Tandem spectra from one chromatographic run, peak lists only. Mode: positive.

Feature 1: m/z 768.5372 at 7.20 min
{465.4116, 999} | {393.3755, 908} | {670.5714, 899} | {376.3936, 626} | {463.3485, 615} | {628.6738, 585}
{750.3417, 547} | {668.2213, 526} | {751.3260, 385} | {501.4098, 361} | {732.6373, 271} | {647.3614, 260}
{683.2888, 253} | {505.2701, 245}

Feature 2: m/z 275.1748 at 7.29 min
{219.1483, 999} | {257.1994, 449} | {217.1218, 184} | {247.1700, 128} | {215.2116, 105} | {177.1778, 82}
{229.1561, 80} | {189.0510, 78} | {200.0452, 73} | {227.2549, 65} | {137.0968, 64} | {203.1321, 63}
{239.2275, 63} | {233.1460, 58}

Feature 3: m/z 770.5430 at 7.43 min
{395.2834, 999} | {467.2333, 778} | {561.3273, 763} | {753.5226, 745} | {563.6142, 728} | {710.8993, 601}
{486.4039, 593} | {465.3519, 572} | {394.2159, 495} | {484.4055, 463} | {222.0936, 403} | {487.2281, 317}
{572.5818, 279} | {727.2271, 270}

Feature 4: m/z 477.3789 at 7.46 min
{102.0517, 999} | {376.2939, 497} | {378.2928, 265} | {377.3055, 244} | {459.3806, 61}

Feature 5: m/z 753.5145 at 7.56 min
{377.3233, 999} | {378.2921, 617} | {376.2906, 544}

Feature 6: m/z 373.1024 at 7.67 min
{355.2674, 999} | {357.0490, 727} | {356.2455, 431} | {313.2628, 372} | {327.2787, 297} | {285.2203, 200}
{299.2867, 197} | {318.2995, 195} | {297.3643, 194} | {288.2178, 188} | {257.1232, 183} | {315.2152, 180}
{139.1698, 138} | {337.3571, 138}

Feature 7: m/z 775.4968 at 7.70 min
{399.2447, 999} | {398.2410, 595} | {400.2473, 570}

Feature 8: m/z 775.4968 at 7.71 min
{399.3082, 999} | {398.2899, 643} | {400.2675, 539}

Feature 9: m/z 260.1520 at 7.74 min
{243.1924, 999} | {242.2128, 612} | {245.2434, 496} | {217.1138, 396} | {203.2609, 228} | {232.2137, 202}
{176.1964, 194} | {176.9977, 192} | {214.1975, 154} | {188.0048, 149} | {189.0663, 138} | {218.2642, 136}
{230.0187, 126} | {204.2174, 119}

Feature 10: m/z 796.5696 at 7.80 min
{787.5657, 999} | {698.5828, 625} | {463.3671, 448} | {492.5645, 415} | {778.4498, 380} | {769.2844, 376}
{711.9058, 359} | {779.6312, 324} | {436.3901, 292} | {653.5629, 287} | {737.7039, 275} | {498.5389, 257}
{693.6873, 245} | {399.3210, 241}

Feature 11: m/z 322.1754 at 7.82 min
{304.1572, 999} | {172.1647, 833} | {171.1046, 399} | {305.1210, 286} | {265.1839, 241} | {286.3533, 210}
{266.3071, 202} | {292.2900, 186} | {276.2807, 173} | {238.2868, 167} | {277.2726, 166} | {140.1664, 166}
{294.3049, 153} | {168.1668, 146}

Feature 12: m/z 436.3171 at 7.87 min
{377.2620, 999} | {436.3157, 389} | {376.2587, 255} | {378.2640, 138} | {128.9536, 68} | {277.7835, 59}
{365.8707, 57} | {103.1145, 52} | {261.1919, 50} | {290.1090, 50} | {354.0562, 49} | {192.1801, 47}

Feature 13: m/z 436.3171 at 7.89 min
{377.2866, 999} | {418.2709, 229} | {378.2245, 198} | {351.2419, 66} | {419.3037, 63} | {110.9401, 41}

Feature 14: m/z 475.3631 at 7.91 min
{376.2592, 999} | {100.1118, 514} | {475.3616, 114}

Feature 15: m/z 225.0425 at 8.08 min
{209.0010, 999} | {207.0996, 666} | {100.0412, 246} | {179.0793, 232} | {210.9667, 175} | {167.1190, 175}
{189.1649, 136} | {168.9593, 99} | {165.0812, 85} | {197.1895, 76} | {155.0288, 72} | {151.0950, 55}
{149.0368, 43} | {181.0356, 41}

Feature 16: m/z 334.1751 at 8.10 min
{250.0811, 999} | {251.1097, 177} | {306.1705, 126} | {316.2323, 102}

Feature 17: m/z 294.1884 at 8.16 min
{210.1094, 999} | {276.2047, 555} | {209.1516, 471} | {211.1161, 212} | {275.2892, 136} | {277.2926, 91}

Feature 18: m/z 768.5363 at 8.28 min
{393.3233, 999} | {376.3157, 533} | {751.4772, 519} | {670.7167, 237} | {683.4216, 177} | {485.4084, 154}
{398.3430, 135} | {732.4374, 105} | {404.3285, 64} | {505.1082, 58} | {708.7950, 44} | {710.6425, 41}

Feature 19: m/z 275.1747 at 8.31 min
{219.1269, 999} | {257.1673, 278} | {229.1603, 111} | {149.1484, 107} | {246.9215, 104} | {215.1639, 86}
{231.2337, 44} | {233.1482, 44} | {153.0777, 43} | {185.1735, 41}

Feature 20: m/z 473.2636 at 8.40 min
{455.2418, 999} | {374.2167, 794} | {388.1791, 526} | {415.3570, 518} | {456.2491, 450} | {195.1827, 299}
{353.3201, 232} | {417.3299, 222} | {357.3211, 213} | {183.0520, 200} | {439.3935, 183} | {399.9674, 179}
{447.0358, 162} | {329.3036, 157}

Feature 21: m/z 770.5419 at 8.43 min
{486.1143, 999} | {753.5644, 803} | {726.2109, 585} | {465.3730, 552} | {523.4864, 530} | {208.0174, 439}
{485.3014, 436} | {658.2478, 394} | {665.4547, 368} | {586.9355, 357} | {447.4393, 314} | {711.7729, 311}
{683.3074, 270} | {707.8118, 258}

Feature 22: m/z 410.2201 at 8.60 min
{392.4677, 999} | {393.3186, 311} | {327.1672, 244} | {309.1852, 209} | {395.3649, 161} | {336.2178, 157}
{337.2131, 117} | {324.8038, 114} | {349.8053, 105} | {365.2647, 93} | {326.3773, 90} | {351.2600, 78}
{378.2045, 78} | {347.3396, 75}

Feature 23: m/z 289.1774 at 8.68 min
{271.1935, 999} | {106.1234, 211} | {227.2815, 171} | {261.2962, 148} | {243.2440, 147} | {229.1902, 121}
{149.0887, 119} | {272.1874, 111} | {233.2330, 109} | {247.1806, 103} | {107.0620, 100} | {257.2550, 75}
{167.0248, 70} | {135.0070, 70}

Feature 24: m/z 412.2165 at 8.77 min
{394.4538, 999} | {395.3083, 794} | {329.1870, 667} | {338.3439, 464} | {328.0840, 354} | {326.9584, 283}
{351.2346, 266} | {352.2097, 239} | {376.3682, 223} | {355.3696, 158} | {260.2253, 132} | {366.2419, 130}
{279.2598, 129} | {365.3541, 128}

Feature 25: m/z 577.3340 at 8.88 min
{577.3260, 999} | {415.4482, 492} | {560.4596, 260} | {517.3969, 196} | {559.5397, 175} | {519.3210, 167}
{416.4816, 164} | {568.8970, 112} | {482.7851, 71} | {431.4615, 66} | {307.1462, 58} | {558.8892, 57}
{123.0582, 53} | {437.2625, 52}

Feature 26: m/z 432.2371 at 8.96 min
{98.9838, 999} | {210.9504, 285} | {208.9534, 254} | {331.1323, 102} | {245.2639, 64} | {253.0562, 52}
{171.9719, 50} | {232.1112, 48} | {158.9071, 43} | {323.6922, 42}

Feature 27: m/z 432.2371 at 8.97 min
{415.2783, 999} | {320.9746, 521} | {322.9730, 474} | {387.2397, 225} | {414.3774, 219} | {211.1045, 77}
{372.2293, 72} | {362.0515, 71} | {369.3020, 70} | {319.0978, 61} | {397.3813, 60} | {344.0826, 54}
{297.1870, 51} | {347.2802, 48}

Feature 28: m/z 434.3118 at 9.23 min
{434.3113, 999} | {376.2594, 563} | {416.2880, 329} | {98.9838, 273} | {350.2415, 142} | {319.3842, 90}
{128.9524, 82} | {148.8437, 79} | {325.7288, 77} | {320.9218, 73} | {310.7684, 72} | {423.2977, 65}

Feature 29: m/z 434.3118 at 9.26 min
{416.2779, 999} | {390.2233, 718} | {376.4249, 387} | {322.9923, 297} | {417.2715, 253} | {321.9356, 239}
{425.8317, 233} | {389.3238, 192} | {324.9678, 191} | {320.9923, 158} | {361.1824, 138} | {349.1573, 120}
{323.9130, 107} | {167.1295, 105}

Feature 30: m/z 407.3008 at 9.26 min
{390.2750, 999} | {307.1847, 335} | {349.0691, 292} | {323.1807, 109} | {321.2314, 56} | {305.1676, 55}
{306.1785, 52} | {322.1748, 46} | {128.9520, 42}

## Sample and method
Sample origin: Homo sapiens
MS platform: LTQ Orbitrap Velos
Study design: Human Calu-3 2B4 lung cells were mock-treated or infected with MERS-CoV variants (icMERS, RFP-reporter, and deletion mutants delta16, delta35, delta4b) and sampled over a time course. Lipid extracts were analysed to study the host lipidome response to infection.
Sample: material: Calu-3 2B4 cells; time: 0 hours; treatment: mock infection; method: lipidomics, positive mode
Title: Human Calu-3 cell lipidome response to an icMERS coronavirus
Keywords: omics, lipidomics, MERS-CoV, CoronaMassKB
